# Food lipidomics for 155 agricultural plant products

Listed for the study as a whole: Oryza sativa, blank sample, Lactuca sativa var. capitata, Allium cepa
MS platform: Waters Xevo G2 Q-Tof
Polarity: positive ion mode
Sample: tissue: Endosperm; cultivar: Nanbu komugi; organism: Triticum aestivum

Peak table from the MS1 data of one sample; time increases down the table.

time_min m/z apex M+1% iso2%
12.35 157.085 6.2e2 - -
12.35 139.044 6.2e2 - -
12.35 207.161 5.8e2 - -
12.36 213.113 6.4e2 - -
12.36 309.227 6.1e2 - -
12.36 193.138 6.8e2 - -
12.37 183.101 7.3e2 - -
12.37 428.383 1.1e3 - -
12.38 346.275 8.4e2 - -
12.38 413.258 9.2e2 - -
12.39 251.184 1.4e3 - -
12.39 444.403 7.8e2 - -
12.39 229.148 6.4e2 - -
12.39 371.317 8.5e2 - -
12.39 139.049 6.1e2 - -
12.40 193.145 1.0e3 - -
12.40 195.119 8.2e2 - -
12.40 211.131 7.5e2 - -
12.40 293.195 5.8e2 - -
12.41 169.087 1.1e3 - -
12.41 449.341 1.0e3 - -
12.41 413.266 7.4e2 - -
12.42 338.343 6.6e2 - -
12.42 211.135 6.6e2 - -
12.42 166.958 6.3e2 - -
12.42 137.098 6.0e2 - -
12.42 171.150 1.4e3 - -
12.42 170.152 6.8e2 - -
12.42 183.104 6.7e2 - -
12.42 519.301 5.9e2 - -
12.43 125.109 7.5e2 - -
12.43 478.362 5.9e2 - -
12.43 213.115 6.2e2 - -
12.43 185.120 6.1e2 - -
12.44 267.160 8.4e2 - -
12.44 195.123 7.1e2 - -
12.44 123.081 6.6e2 - -
12.44 399.347 1.2e3 - -
12.44 227.132 7.3e2 - -
12.44 293.178 6.6e2 - -
12.44 449.330 6.2e2 - -
12.45 229.201 6.0e2 - -
12.46 167.106 7.1e2 - -
12.46 226.181 5.8e2 - -
12.46 427.379 1.7e3 - -
12.46 157.088 8.0e2 - -
12.46 117.092 6.3e2 - -
12.47 183.100 1.0e3 - -
12.47 433.330 6.9e2 - -
12.48 413.270 7.0e2 - -
12.48 237.170 6.7e2 - -
12.48 205.086 5.8e2 - -
12.48 260.152 6.4e2 - -
12.50 135.101 5.8e2 - -
12.50 309.226 8.3e2 - -
12.50 201.108 8.2e2 - -
12.51 450.343 6.5e2 - -
12.52 449.338 9.9e2 - -
12.52 428.380 7.2e2 - -
12.53 151.098 9.9e2 - -
12.53 211.131 6.2e2 - -
12.53 310.232 6.1e2 - -
12.53 185.119 6.7e2 - -
12.53 226.180 1.1e3 - -
12.53 413.260 6.6e2 - -
12.54 207.160 6.0e2 - -
12.55 183.102 1.0e3 - -
12.55 199.168 6.7e2 - -
12.56 450.336 7.3e2 - -
12.56 151.096 8.7e2 - -
12.56 195.119 6.8e2 - -
12.56 114.091 5.9e2 - -
12.57 179.108 6.2e2 - -
12.57 517.298 7.4e2 - -
12.58 420.321 1.8e3 - -
12.58 139.072 9.1e2 - -
12.58 253.138 6.1e2 - -
12.59 185.112 6.7e2 - -
12.60 427.374 1.6e3 - -
12.60 185.118 7.0e2 - -
12.60 445.408 6.2e2 - -
12.60 371.316 1.1e3 - -
12.60 214.089 6.5e2 - -
12.60 195.125 1.2e3 - -
12.60 338.343 9.7e2 - -
12.61 207.158 6.3e2 - -
12.61 167.108 6.4e2 - -
12.61 413.258 6.0e2 - -
12.63 102.091 8.1e2 - -
12.63 151.091 7.8e2 - -
12.63 255.158 6.3e2 - -
12.64 205.087 9.5e2 - -
12.64 217.104 7.4e2 - -
12.64 111.092 1.0e3 - -
12.65 399.343 1.3e3 - -
12.65 129.095 5.9e2 - -
12.65 171.105 1.2e3 - -
12.65 199.168 7.1e2 - -
12.65 280.164 6.1e2 - -
12.65 211.134 1.0e3 - -
